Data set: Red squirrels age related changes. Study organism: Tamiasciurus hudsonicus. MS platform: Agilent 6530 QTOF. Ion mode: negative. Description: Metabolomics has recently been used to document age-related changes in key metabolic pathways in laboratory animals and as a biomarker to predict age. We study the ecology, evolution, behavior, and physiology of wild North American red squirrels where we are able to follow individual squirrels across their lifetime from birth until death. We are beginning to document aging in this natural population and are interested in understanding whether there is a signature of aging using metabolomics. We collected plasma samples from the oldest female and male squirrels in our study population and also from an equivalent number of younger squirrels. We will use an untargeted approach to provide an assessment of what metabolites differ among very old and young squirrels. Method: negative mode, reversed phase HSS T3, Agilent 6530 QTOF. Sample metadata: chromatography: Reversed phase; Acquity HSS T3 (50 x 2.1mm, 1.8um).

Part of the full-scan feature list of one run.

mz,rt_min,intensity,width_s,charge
675.412,21.59,2.2e3,3,1
749.421,21.59,1.8e3,3,1
335.218,21.59,1.7e3,4,-
436.155,21.59,1.5e3,4,-
449.171,21.59,1.5e3,4,-
378.150,21.60,4.2e3,4,-
480.337,21.60,2.5e3,5,-
421.100,21.60,2.1e3,5,-
493.175,21.60,1.9e3,5,-
529.207,21.61,2.4e3,7,1
423.099,21.61,1.9e3,5,-
563.169,21.61,2.1e3,4,-
509.239,21.61,1.6e3,5,-
357.205,21.61,1.5e3,7,-
762.529,21.62,8.3e3,3,1
527.195,21.62,7.2e3,4,1
562.315,21.62,4.8e3,7,1
563.173,21.62,2.1e3,4,-
659.146,21.63,3.1e3,4,1
469.260,21.64,4.1e3,3,1
914.576,21.64,2.8e3,3,1
515.306,21.64,1.6e3,3,-
580.286,21.65,8.9e3,4,1
570.264,21.65,3.1e3,4,1
979.599,21.65,2.9e3,3,1
584.234,21.65,2.4e3,4,1
648.275,21.65,2.3e3,4,1
452.281,21.65,1.9e3,3,-
598.244,21.65,1.6e3,4,-
433.309,21.66,3.0e3,4,-
570.258,21.66,2.9e3,4,-
242.943,21.66,1.6e3,12,-
432.312,21.66,7.5e3,4,-
435.310,21.66,4.9e3,4,1
586.315,21.67,1.1e4,4,1
317.212,21.68,1.1e4,4,1
475.295,21.68,3.1e3,4,1
576.286,21.68,1.8e3,4,1
394.146,21.70,1.7e3,4,-
459.274,21.71,6.6e3,4,1
